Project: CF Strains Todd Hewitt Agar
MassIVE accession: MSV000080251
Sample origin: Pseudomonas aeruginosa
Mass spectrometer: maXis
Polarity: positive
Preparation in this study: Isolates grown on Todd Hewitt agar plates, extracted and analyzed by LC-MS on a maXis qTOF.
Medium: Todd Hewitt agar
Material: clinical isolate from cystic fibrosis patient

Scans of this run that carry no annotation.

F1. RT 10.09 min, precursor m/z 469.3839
73.025:5 78.096:6 116.053:8 146.062:8 167.993:8 172.118:35 184.890:7 198.967:6 209.112:8 217.980:7 234.966:6 242.953:5 251.120:7 254.248:6 273.185:6 283.282:7 287.173:6 288.026:6 311.088:11 318.285:6 321.072:8 329.086:8 341.215:5 357.154:6 363.797:6 365.326:7 371.240:7 373.157:6 381.362:6 427.321:8 435.492:8 445.816:6 466.530:7 467.243:7 467.398:5 469.386:100

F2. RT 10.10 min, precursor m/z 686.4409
85.101:14 87.049:14 117.088:14 134.931:14 137.132:15 142.170:18 157.121:13 186.122:13 200.135:19 203.131:13 216.922:14 273.159:20 291.213:14 325.160:15 351.224:14 382.263:13 394.754:15 415.254:17 426.729:14 434.957:18 438.530:16 466.375:14 481.295:15 489.261:15 496.322:15 498.960:16 513.942:14 525.339:14 537.151:18 549.488:22 617.535:16 643.435:18 683.429:23 683.940:14 684.437:22 686.434:100

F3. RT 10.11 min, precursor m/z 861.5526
106.917:8 124.055:7 186.119:7 402.243:7 415.177:66 415.225:10 416.179:29 417.182:10 418.186:17 435.086:7 471.239:95 472.237:31 473.252:8 527.301:100 528.305:47 529.305:13 563.229:14 564.231:11 581.237:48 582.246:18 583.241:7 583.364:14 584.364:11 619.290:18 637.300:18 675.350:27 676.354:9 693.356:7 731.415:24 732.420:10 733.420:8 787.462:9 800.540:8 801.535:8 859.530:17 861.549:51

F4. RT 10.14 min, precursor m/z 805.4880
107.050:11 117.092:6 117.110:7 148.974:6 149.058:8 149.088:6 163.109:10 191.127:5 215.140:6 219.175:6 220.174:6 309.131:9 311.106:6 415.173:100 415.241:5 416.181:15 438.231:5 471.238:87 472.236:20 498.867:5 527.298:60 528.299:22 529.307:10 539.250:6 563.230:14 581.240:8 582.222:8 582.254:9 583.247:6 619.289:15 675.350:12 719.520:6 731.412:13 732.418:6 801.532:7 802.548:6

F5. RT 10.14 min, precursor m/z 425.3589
101.061:4 179.143:3 212.164:2 231.249:3 234.190:2 285.216:2 289.161:2 293.130:3 315.031:3 315.984:2 323.306:2 367.176:2 381.288:2 407.194:2 422.294:3 423.332:3 425.360:100

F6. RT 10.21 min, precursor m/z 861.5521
159.081:19 164.010:15 175.130:25 190.901:16 226.958:15 229.153:22 244.163:17 260.159:17 271.015:15 303.132:15 332.179:31 335.140:15 367.244:17 379.211:14 413.905:14 415.165:36 416.258:16 425.347:19 471.237:31 472.247:21 506.181:17 527.304:25 551.329:15 581.238:16 582.230:15 619.286:21 631.485:14 698.454:17 702.326:19 732.427:15 800.527:21 801.532:16 858.537:39 858.696:15 859.542:35 861.549:100

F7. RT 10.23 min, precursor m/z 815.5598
87.047:23 117.090:65 175.130:42 186.123:65 187.124:31 190.899:26 200.123:25 203.124:27 215.144:96 233.172:59 244.163:26 258.156:34 273.192:25 287.183:28 291.213:31 292.225:35 331.233:36 331.734:33 337.118:20 357.147:24 363.111:29 390.272:21 407.386:22 409.990:21 503.317:22 505.339:20 621.444:23 661.430:27 676.386:28 681.026:23 734.861:24 799.427:44 812.078:21 813.085:26 813.573:25 815.554:100

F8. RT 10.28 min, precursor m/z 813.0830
117.092:59 175.135:33 186.129:85 200.125:46 214.132:40 215.145:100 242.185:38 244.166:34 249.083:42 264.179:45 270.115:36 273.186:38 288.191:43 291.221:35 296.190:45 302.205:43 306.820:33 319.840:32 322.727:36 345.218:32 352.794:35 392.833:34 418.800:35 424.199:35 466.152:42 472.172:37 581.414:38 594.584:36 598.390:33 613.811:36 728.490:35 737.505:43 752.486:37 777.519:46 809.544:48 811.503:47

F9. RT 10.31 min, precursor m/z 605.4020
157.079:14 174.131:13 176.062:13 179.068:13 197.081:13 199.127:15 221.046:14 225.076:22 226.080:13 227.088:22 229.002:15 234.129:15 242.287:13 266.985:14 276.157:23 279.125:17 282.149:13 377.220:13 381.206:14 389.264:13 415.860:14 421.252:14 433.036:16 437.201:13 490.290:19 491.317:22 493.271:30 493.350:14 495.277:16 496.335:13 602.440:50 603.175:17 603.416:42 603.431:36 603.441:24 605.402:100

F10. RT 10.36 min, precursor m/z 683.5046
98.056:16 133.096:16 175.131:16 181.051:16 200.124:18 217.121:15 218.113:15 228.107:19 251.089:17 262.145:36 280.166:20 290.137:26 291.207:18 306.125:27 307.129:17 308.150:69 309.147:32 331.202:16 364.207:15 371.229:16 378.310:21 429.148:21 439.393:16 470.973:16 514.307:19 519.365:100 520.365:35 521.368:18 571.388:16 574.329:23 603.435:16 626.441:31 627.456:18 628.449:30 645.367:25 680.488:16

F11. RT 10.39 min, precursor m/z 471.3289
107.965:11 134.018:15 160.110:22 172.114:9 176.070:9 185.096:13 198.995:13 210.116:11 225.753:10 231.104:13 242.885:11 243.946:11 250.107:18 254.245:11 257.106:11 259.727:13 269.071:11 284.803:10 288.050:17 288.195:11 288.234:16 299.010:12 301.220:11 302.222:10 316.238:19 324.053:10 344.222:11 357.072:11 362.230:59 377.100:13 388.860:10 415.406:15 421.792:12 469.201:10 469.383:34 471.327:100

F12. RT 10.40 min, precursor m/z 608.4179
135.005:16 200.118:21 203.090:16 203.127:11 206.119:15 210.085:12 237.105:12 239.055:14 258.156:12 269.982:11 270.969:18 279.192:11 352.186:13 354.211:13 365.201:11 412.300:12 419.238:14 425.753:15 437.220:11 439.158:12 445.212:12 448.401:16 476.858:14 483.160:12 494.269:14 495.285:12 520.326:11 537.299:13 545.370:12 546.369:11 547.385:13 563.437:17 605.400:100 606.409:59 606.502:14 608.421:87

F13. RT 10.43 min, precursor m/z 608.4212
107.961:10 116.075:10 117.095:15 123.938:11 148.926:11 203.127:24 221.048:13 223.064:10 226.940:13 229.138:13 237.160:15 239.059:10 257.068:11 281.050:17 343.122:21 350.190:10 373.108:10 373.231:11 383.170:11 406.970:11 441.128:11 452.304:11 456.134:13 457.230:10 480.361:13 481.680:12 496.299:13 547.178:10 547.411:10 549.455:10 562.396:11 565.561:12 568.361:14 605.404:41 606.403:36 608.424:100

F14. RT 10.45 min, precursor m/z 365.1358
162.041:77 184.164:84 184.885:74 247.058:73 252.881:63 261.187:73 284.294:71 285.304:100 313.946:82 318.243:85 324.333:56 345.186:61 349.294:79 363.199:55

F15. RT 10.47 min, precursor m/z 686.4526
115.081:14 133.083:18 157.101:13 157.119:14 171.098:17 175.135:15 186.122:17 200.137:12 206.144:16 207.133:15 215.139:16 233.178:13 235.152:14 247.826:16 260.165:13 273.192:24 291.182:12 296.190:15 314.360:15 355.083:19 367.186:14 394.936:12 438.796:15 476.293:12 510.195:13 519.362:34 520.361:18 553.744:12 610.726:13 616.537:13 634.650:14 683.491:100 683.633:14 684.425:20 684.488:59 686.445:100

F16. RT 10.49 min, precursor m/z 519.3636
95.081:10 99.019:10 103.890:9 127.073:8 130.157:11 139.040:8 151.107:9 184.885:19 211.039:9 213.112:8 245.855:10 251.038:8 283.121:9 296.120:8 333.740:9 363.181:9 365.167:9 368.994:9 371.163:8 402.242:9 403.351:8 407.238:28 407.286:12 408.251:9 408.301:10 431.238:8 461.354:9 481.190:9 486.157:8 516.356:13 516.446:11 517.298:10 517.335:21 517.369:15 517.438:14 519.362:100

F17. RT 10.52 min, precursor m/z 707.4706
137.134:14 162.051:13 177.085:12 231.887:22 239.126:14 256.855:13 261.193:14 305.146:14 305.188:14 313.201:14 329.206:12 362.233:19 372.244:13 380.276:12 395.233:15 423.205:14 428.765:13 430.290:21 467.459:16 477.266:13 482.374:12 495.309:15 541.251:15 545.366:15 563.329:12 563.492:17 568.261:12 608.401:12 609.427:14 625.595:18 646.101:14 646.466:31 677.437:13 704.970:21 705.474:31 707.472:100

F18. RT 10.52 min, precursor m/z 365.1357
90.978:77 92.060:86 97.946:52 173.102:71 191.047:95 193.103:73 193.122:100 210.186:46 250.277:70 253.815:89 268.882:96 303.187:80 305.149:64 363.161:70 363.218:61

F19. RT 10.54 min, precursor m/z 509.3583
125.886:10 172.115:10 173.050:9 181.118:14 206.882:9 216.934:14 245.308:11 256.002:12 256.259:9 256.317:11 279.189:10 283.172:9 283.306:15 284.287:11 298.852:12 315.077:12 316.208:10 327.318:11 328.957:14 343.132:12 371.164:18 375.219:11 381.336:11 393.698:13 397.234:24 408.793:12 431.272:9 443.311:11 447.258:12 472.203:12 472.324:10 489.359:10 507.316:11 507.334:16 507.528:10 509.359:100

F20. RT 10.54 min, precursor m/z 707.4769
87.047:9 107.970:11 169.013:11 182.120:8 190.911:8 200.960:8 240.891:9 260.157:8 263.124:9 265.108:14 269.225:9 272.966:8 279.124:10 283.849:12 305.157:8 344.263:8 360.216:9 371.166:10 387.177:8 409.315:9 409.384:10 445.087:9 446.401:9 496.483:8 525.368:8 526.047:8 545.877:8 588.416:10 624.499:14 646.475:12 647.449:12 663.450:14 688.503:8 705.334:8 705.506:20 707.475:100

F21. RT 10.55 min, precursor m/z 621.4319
152.079:11 161.043:10 162.054:14 165.089:10 189.159:16 211.094:15 220.031:12 241.018:10 242.954:10 243.949:10 256.180:10 291.193:10 294.210:15 295.193:15 309.314:10 317.159:11 349.242:14 371.158:10 374.230:10 380.067:11 383.384:12 415.808:11 437.225:11 457.039:11 457.265:11 463.325:11 495.283:13 565.020:13 574.348:10 587.389:12 609.923:14 618.322:14 618.431:14 619.366:100 619.419:34 621.436:85

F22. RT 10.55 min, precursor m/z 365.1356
84.081:61 105.038:51 161.015:96 166.161:81 179.061:60 179.104:89 181.948:71 209.204:62 233.911:57 252.288:35 278.187:69 305.174:54 324.333:65 347.172:82 349.313:100 357.952:60 363.131:47

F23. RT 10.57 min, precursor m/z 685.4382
87.040:42 88.906:13 115.086:14 117.090:26 161.040:16 178.115:14 185.085:16 229.144:18 233.920:12 244.160:14 262.174:12 291.122:15 306.157:12 309.136:19 357.155:16 365.236:14 371.240:13 382.213:14 385.231:16 389.249:12 417.248:16 424.364:12 448.225:14 463.213:13 487.326:12 510.951:12 563.386:13 568.360:18 579.725:14 617.494:26 621.437:15 641.083:14 667.334:14 671.454:15 683.437:42 685.437:100

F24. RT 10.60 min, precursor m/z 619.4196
89.060:10 115.964:10 132.101:12 171.097:9 184.988:10 185.884:9 190.902:10 194.162:9 206.141:13 242.839:12 293.174:11 311.165:14 357.185:12 363.138:9 369.790:12 376.919:10 385.188:10 389.221:12 393.196:10 449.163:12 450.218:11 502.832:11 507.302:29 508.363:12 526.876:11 538.364:13 550.974:11 559.520:14 559.584:9 573.357:12 576.173:10 603.049:11 617.395:18 617.456:18 617.517:13 619.414:100

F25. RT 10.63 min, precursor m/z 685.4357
111.143:15 137.106:14 161.020:17 181.948:18 253.137:14 255.163:13 262.148:18 285.112:16 309.128:15 328.315:15 329.090:14 369.266:14 382.218:15 399.235:14 400.730:16 459.378:15 472.341:13 486.206:16 487.334:16 493.400:16 496.398:16 496.509:18 510.596:14 520.367:15 538.821:16 561.505:13 566.570:13 581.449:16 589.361:25 605.448:13 633.395:13 664.625:15 665.676:15 683.433:24 683.499:14 685.433:100

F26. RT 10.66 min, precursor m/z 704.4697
87.045:17 116.081:14 118.106:17 133.083:14 157.126:27 177.120:18 187.130:15 200.121:14 210.044:13 226.953:14 227.815:16 233.172:15 244.172:15 254.147:16 271.254:14 282.186:15 341.186:17 371.238:14 407.266:17 438.780:14 447.299:13 479.270:13 527.369:13 534.975:13 539.065:13 564.523:14 589.385:14 603.397:16 663.463:14 665.035:13 680.010:15 700.178:13 701.508:100 701.593:22 702.513:80 704.467:50

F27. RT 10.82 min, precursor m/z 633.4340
90.978:8 148.952:7 158.971:7 165.094:9 213.147:8 217.101:7 219.745:8 223.055:8 241.068:8 247.198:7 253.107:7 262.254:6 272.125:8 274.212:7 316.179:7 317.290:8 356.666:7 372.290:7 390.280:7 395.055:7 409.183:9 467.196:7 483.999:7 517.328:8 521.306:24 522.310:18 523.373:8 553.038:7 573.613:7 576.402:7 577.376:7 590.973:7 594.036:7 629.523:7 631.403:20 633.433:100

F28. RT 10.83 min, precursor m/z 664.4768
90.980:19 136.058:13 146.909:12 162.054:13 176.057:15 227.201:12 260.128:21 260.214:13 265.072:16 278.138:19 291.254:13 306.199:16 315.193:14 322.149:12 324.144:20 335.205:15 374.306:13 419.199:17 427.287:13 437.228:14 439.217:14 449.362:12 462.358:12 464.334:16 475.287:13 494.574:14 510.558:18 547.307:13 550.369:31 552.347:30 553.367:14 624.491:15 628.596:13 661.472:23 662.498:68 664.480:100

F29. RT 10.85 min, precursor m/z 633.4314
117.086:6 121.062:7 123.940:6 130.155:6 135.003:7 143.075:7 169.043:7 175.135:7 222.046:6 239.239:5 241.072:7 243.284:7 264.852:6 285.034:6 292.235:5 310.313:5 331.311:7 341.274:7 370.225:5 404.282:6 409.175:6 411.202:10 429.147:5 460.286:5 486.775:6 520.357:5 521.307:25 522.306:13 556.404:6 571.429:6 593.677:5 598.458:6 631.100:6 631.402:10 631.467:8 633.432:100

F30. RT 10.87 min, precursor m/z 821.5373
136.049:14 155.070:15 175.132:17 177.116:14 179.101:12 189.126:18 243.157:16 262.145:15 277.103:14 283.119:13 285.119:12 293.177:13 305.104:15 307.100:13 309.114:14 320.150:14 343.783:13 347.205:16 379.168:13 381.180:21 395.197:13 477.312:19 525.344:15 589.379:15 594.395:13 706.533:13 709.424:13 752.971:13 758.531:14 778.978:15 781.048:13 817.556:35 818.567:41 819.522:36 819.605:34 821.532:100

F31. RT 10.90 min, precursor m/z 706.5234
215.145:14 216.106:12 218.979:13 250.104:13 260.172:14 299.942:13 306.140:17 316.115:14 337.100:13 372.240:14 376.174:12 376.209:16 379.215:12 380.198:12 409.274:14 419.134:13 424.187:13 430.974:12 446.719:12 464.255:16 483.271:13 486.096:13 496.832:13 527.374:16 536.995:14 547.289:12 588.188:14 594.397:72 595.401:17 597.433:12 643.526:11 644.555:12 665.445:15 703.435:12 703.511:21 706.521:100

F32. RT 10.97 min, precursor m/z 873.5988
115.074:20 175.133:15 186.122:38 215.142:57 244.166:47 267.170:21 273.182:16 291.216:22 292.211:15 360.249:17 381.261:20 389.260:30 447.295:17 456.864:15 457.094:17 469.106:16 487.324:16 488.233:16 517.274:16 535.922:18 536.926:16 544.859:16 553.385:17 676.810:16 680.228:22 704.440:16 785.516:17 836.564:21 839.599:16 843.558:17 870.613:16 870.884:19 871.089:18 871.348:16 871.625:20 873.610:100

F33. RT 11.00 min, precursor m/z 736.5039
135.095:19 151.141:22 163.072:17 193.080:18 195.100:33 200.126:23 209.083:18 237.076:42 239.088:57 247.085:21 255.081:28 256.160:20 257.095:18 258.159:21 277.152:17 341.266:22 360.101:18 423.769:23 432.957:17 473.001:18 482.286:19 553.379:27 561.348:23 567.729:17 597.476:28 618.399:18 624.393:23 650.909:17 655.868:19 675.479:32 676.763:18 701.440:21 733.481:72 734.488:78 734.514:100 736.503:70

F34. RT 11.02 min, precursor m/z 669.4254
97.933:46 157.106:56 157.126:46 171.099:57 175.127:52 180.868:45 188.107:53 200.146:71 207.112:45 226.951:100 264.176:46 294.086:49 294.171:48 299.060:45 299.315:71 302.138:64 303.092:57 305.207:63 311.301:51 313.202:50 336.997:46 388.334:47 409.913:50 430.915:50 445.383:45 467.197:56 537.556:60 545.355:45 552.331:50 622.647:47 666.099:46 666.454:51 666.660:47 666.803:49 667.044:47 669.420:52

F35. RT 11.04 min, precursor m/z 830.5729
81.084:15 87.048:11 99.114:12 122.096:9 131.034:12 147.088:12 156.156:11 158.072:12 175.030:9 175.064:11 184.888:14 203.124:11 206.138:12 215.131:10 239.086:11 258.159:10 264.186:9 282.984:10 296.122:10 311.242:10 334.171:13 335.175:10 340.907:12 472.824:10 502.983:10 510.689:11 533.371:11 548.950:10 641.389:10 718.444:13 769.529:10 770.553:21 813.921:10 814.698:10 828.560:12 830.577:100

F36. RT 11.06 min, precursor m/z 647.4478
97.070:6 149.059:15 152.185:7 165.054:11 175.035:7 190.122:16 193.048:7 211.059:10 227.096:7 227.129:7 228.746:8 229.069:34 230.067:10 268.136:7 281.138:7 286.145:16 304.154:9 305.153:13 322.167:11 360.219:8 378.227:11 385.161:7 406.214:12 423.197:7 462.267:10 462.298:7 475.295:20 475.344:7 476.311:11 490.353:8 535.322:20 536.328:17 587.425:13 587.558:10 645.483:12 647.443:100

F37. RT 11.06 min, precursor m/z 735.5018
108.021:10 139.862:10 165.094:9 167.069:9 193.085:11 195.096:10 221.079:23 226.961:9 229.134:9 239.093:35 258.105:15 269.110:9 277.123:9 279.092:9 344.215:10 369.224:11 402.203:10 438.276:10 450.766:9 473.443:9 478.339:11 534.906:10 561.347:13 588.468:9 617.511:13 673.461:10 675.469:10 688.429:9 699.957:9 711.502:10 731.521:21 732.535:14 733.487:47 733.534:21 733.991:23 735.499:100

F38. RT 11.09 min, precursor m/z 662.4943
115.075:23 116.892:12 123.116:11 190.910:11 249.177:14 260.948:11 271.116:12 277.921:16 290.986:15 311.289:15 329.284:17 337.239:13 354.185:12 357.146:16 420.306:11 448.367:11 478.327:11 485.355:12 489.318:14 490.268:11 495.262:13 497.274:16 510.562:30 511.558:11 536.953:12 550.366:24 577.385:13 585.154:12 607.395:12 622.425:12 624.485:11 624.803:16 632.909:13 659.468:19 660.463:20 662.490:100

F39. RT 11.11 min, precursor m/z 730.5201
117.097:10 119.084:10 151.105:9 186.119:9 193.088:9 216.919:9 230.131:12 237.076:13 239.088:18 244.787:10 279.148:9 294.132:23 313.210:9 321.207:11 331.246:11 331.850:10 357.140:9 391.007:12 391.281:26 392.279:10 478.323:10 511.219:9 561.402:9 651.467:9 670.506:9 675.455:9 686.442:19 687.430:9 712.551:11 727.472:14 728.146:10 728.481:10 728.521:17 728.961:9 729.008:15 730.517:100

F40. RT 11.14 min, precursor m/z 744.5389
87.043:7 90.974:6 115.088:9 157.119:7 184.210:6 193.045:10 195.177:9 211.063:6 233.173:7 233.200:7 242.276:7 270.973:11 389.257:7 391.004:7 413.268:8 447.380:7 495.327:6 560.827:7 577.487:7 580.257:7 582.404:9 596.312:6 618.506:8 630.423:9 632.412:18 678.976:7 684.498:6 686.507:9 687.515:7 693.340:9 723.019:7 735.484:8 741.429:6 741.478:7 742.512:21 744.538:100
